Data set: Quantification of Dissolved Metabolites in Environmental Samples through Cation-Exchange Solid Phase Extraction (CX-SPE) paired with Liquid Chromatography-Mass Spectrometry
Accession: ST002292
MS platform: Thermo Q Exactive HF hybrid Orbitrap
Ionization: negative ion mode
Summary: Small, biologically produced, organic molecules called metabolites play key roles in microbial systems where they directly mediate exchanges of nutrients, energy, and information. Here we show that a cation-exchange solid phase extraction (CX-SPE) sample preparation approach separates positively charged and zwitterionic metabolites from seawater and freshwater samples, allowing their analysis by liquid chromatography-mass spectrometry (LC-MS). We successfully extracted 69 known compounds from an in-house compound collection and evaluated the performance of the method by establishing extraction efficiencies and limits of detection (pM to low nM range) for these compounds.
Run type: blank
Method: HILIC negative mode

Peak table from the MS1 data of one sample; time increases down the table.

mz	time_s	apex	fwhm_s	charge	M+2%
214.081	12	2.2e5	17	-	-
112.998	12	1.7e5	28	-	-
101.023	12	8.6e4	36	-	-
112.039	12	7.4e4	26	-	-
116.071	12	5.0e4	8	-	-
392.997	12	3.7e4	14	-	-
95.975	14	1.1e5	102	-	-
164.035	14	4.3e4	12	-	-
113.023	14	3.8e4	20	-	-
119.034	14	3.6e4	6	-	-
94.004	15	7.7e4	9	-	-
122.024	15	5.2e4	54	-	-
115.050	15	5.0e4	53	-	-
167.053	15	1.0e5	8	-	-
137.071	15	3.5e4	13	-	-
189.078	17	2.7e5	9	-	-
99.019	17	2.6e5	55	-	-
172.062	17	2.6e5	6	-	-
144.056	17	2.5e5	5	-	-
149.046	17	2.2e5	6	-	-
162.078	17	2.2e5	6	-	-
134.071	17	2.1e5	10	-	-
160.051	17	1.7e5	10	-	-
184.062	17	1.6e5	6	-	-
174.078	17	1.5e5	6	-	-
161.046	17	1.4e5	6	-	-
210.078	17	1.2e5	5	-	-
133.040	17	1.2e5	16	-	-
201.078	17	1.1e5	6	-	-
158.046	17	1.1e5	5	-	-
119.024	17	1.0e5	9	-	-
151.062	17	1.0e5	6	-	-
115.029	17	9.6e4	4	-	-
79.029	17	9.5e4	10	-	-
134.059	17	9.4e4	18	-	-
135.030	17	8.3e4	16	-	-
137.046	17	8.2e4	7	-	-
149.083	17	7.7e4	33	-	-
61.017	17	7.7e4	7	-	-
243.100	17	7.4e4	12	-	-
140.046	17	6.6e4	23	-	-
199.062	17	6.0e4	14	-	-
132.019	17	5.7e4	4	-	-
223.074	17	5.4e4	10	-	-
96.044	17	5.0e4	17	-	-
97.003	17	5.0e4	8	-	-
197.083	17	4.7e4	15	-	-
164.057	17	4.7e4	7	-	-
126.030	17	4.6e4	16	-	-
154.061	17	4.4e4	14	-	-
170.072	17	3.9e4	7	-	-
152.082	17	3.9e4	18	-	-
195.067	17	3.6e4	8	-	-
135.067	18	2.7e5	6	-	-
173.083	18	2.6e5	6	-	-
108.019	18	2.3e5	12	-	-
97.040	18	2.2e5	11	-	-
202.073	18	2.1e5	6	-	-
161.083	18	2.1e5	6	-	-
100.039	18	2.0e5	104	-	-
67.029	18	2.0e5	7	-	-
121.040	18	2.0e5	6	-	-
185.083	18	1.7e5	8	-	-
119.060	18	1.6e5	9	-	-
225.089	18	1.5e5	10	-	-
111.019	18	1.4e5	29	-	-
104.024	18	1.4e5	10	-	-
160.062	18	1.4e5	10	-	-
216.089	18	1.4e5	10	-	-
165.077	18	1.4e5	10	-	-
113.035	18	1.3e5	17	-	-
146.035	18	1.3e5	8	-	-
183.067	18	1.3e5	9	-	-
164.082	18	1.2e5	5	-	-
174.067	18	1.1e5	15	-	-
188.057	18	1.1e5	11	-	-
122.071	18	1.1e5	4	-	-
148.062	18	1.1e5	6	-	-
127.050	18	1.1e5	20	-	-
228.089	18	1.1e5	9	-	-
312.012	18	1.0e5	26	-	-
94.040	18	1.0e5	10	-	-
120.019	18	1.0e5	15	-	-
199.073	18	9.4e4	13	-	-
237.090	18	9.3e4	16	-	-
187.073	18	8.9e4	6	-	-
227.105	18	8.8e4	9	-	-
150.030	18	8.7e4	8	-	-
204.089	18	8.7e4	5	-	-
95.060	18	8.0e4	21	-	-
176.082	18	8.0e4	28	-	-
218.105	18	8.0e4	8	-	-
176.057	18	7.9e4	11	-	-
93.045	18	7.8e4	16	-	-
193.073	18	7.7e4	35	-	-
147.030	18	7.1e4	13	-	-
117.045	18	6.7e4	38	-	-
178.062	18	6.4e4	8	-	-
229.084	18	6.2e4	28	-	-
172.051	18	6.2e4	8	-	-
240.089	18	5.8e4	5	-	-
241.084	18	5.7e4	14	-	-
189.089	18	5.3e4	8	-	-
158.035	18	4.9e4	16	-	-
215.068	18	4.8e4	12	-	-
257.116	18	4.5e4	14	-	-
153.066	18	4.5e4	6	-	-
199.098	18	4.5e4	15	-	-
129.045	18	4.1e4	6	-	-
158.016	18	4.0e4	5	-	-
122.967	19	2.2e5	50	-	-
117.055	19	4.0e4	12	-	-
377.983	19	3.6e4	11	-	-
269.103	19	4.3e4	14	-	-
215.010	19	4.1e4	20	-	-
96.008	20	1.8e5	83	-	-
78.918	20	4.1e4	5	-	-
115.006	20	3.7e4	8	-	-
123.067	21	2.4e5	4	-	-
187.062	21	2.1e5	16	-	-
135.055	21	1.7e5	10	-	-
188.094	21	1.3e5	9	-	-
98.035	21	1.2e5	9	-	-
110.043	21	1.1e5	27	-	-
158.072	21	1.1e5	14	-	-
239.105	21	1.1e5	10	-	-
139.050	21	9.7e4	11	-	-
84.044	21	9.0e4	44	-	-
201.089	21	8.5e4	19	-	-
138.030	21	8.3e4	16	-	-
178.073	21	7.2e4	12	-	-
159.030	21	7.0e4	13	-	-
112.051	21	5.3e4	16	-	-
180.077	21	5.2e4	12	-	-
203.057	21	5.1e4	23	-	-
122.054	21	5.0e4	13	-	-
93.017	21	4.8e4	22	-	-
141.066	21	3.9e4	16	-	-
61.002	24	1.9e5	5	-	-
162.959	24	8.6e4	43	-	-
61.036	24	7.4e4	18	-	-
144.975	24	7.1e4	27	-	-
61.005	24	5.6e4	9	-	-
215.083	24	5.4e4	14	-	-
260.129	24	5.0e4	21	-	-
164.035	24	4.4e4	23	-	-
317.140	24	4.4e4	10	-	-
238.108	25	2.6e5	288	1	-
72.008	25	2.4e5	44	-	-
272.019	25	1.8e5	88	-	-
212.017	25	1.5e5	6	-	-
188.939	25	1.2e5	41	-	-
248.054	25	1.2e5	75	-	-
128.034	25	1.2e5	49	-	-
212.877	25	1.1e5	7	-	-
211.277	25	1.0e5	7	-	-
117.091	25	8.4e4	22	-	-
61.027	25	7.4e4	16	-	-
227.328	25	6.9e4	8	-	-
281.249	25	5.5e4	54	-	-
139.937	25	5.4e4	36	-	-
285.271	25	5.1e4	10	-	-
328.156	25	5.1e4	53	-	-
166.014	25	5.0e4	7	-	-
170.101	25	4.9e4	18	-	-
170.082	25	4.8e4	54	-	-
127.039	25	4.1e4	30	-	-
61.115	26	2.5e5	8	-	-
250.037	26	2.4e5	293	-	-
325.185	26	2.0e5	420	-	-
229.063	26	8.0e4	55	-	-
228.932	26	5.8e4	35	-	-
171.102	26	5.4e4	34	-	-
183.004	26	3.9e4	24	-	-
228.205	26	3.9e4	17	-	-
227.057	26	3.8e4	19	-	-
339.905	27	6.3e4	23	-	-
146.046	28	4.9e4	17	-	-
103.029	28	4.0e4	16	-	-
151.039	29	4.6e4	24	-	-
145.983	29	4.3e4	14	-	-
135.044	30	3.6e4	6	-	-
240.089	31	4.5e4	11	-	-
139.062	31	3.7e4	27	-	-
196.064	32	1.2e5	72	-	-
152.034	32	4.0e4	34	-	-
124.001	32	3.9e4	34	-	-
135.035	32	3.5e4	32	-	-
241.218	33	5.5e4	45	-	-
205.051	33	4.3e4	11	-	-
93.008	34	2.4e5	14	-	-
61.998	34	8.2e4	54	-	-
178.073	34	4.6e4	11	-	-
107.060	34	3.7e4	8	-	-
117.055	34	3.7e4	14	-	-
167.053	35	1.4e5	50	-	-
147.019	35	4.9e4	31	-	-
164.057	35	4.5e4	5	-	-
125.071	35	4.4e4	7	-	-
151.051	35	4.2e4	69	-	-
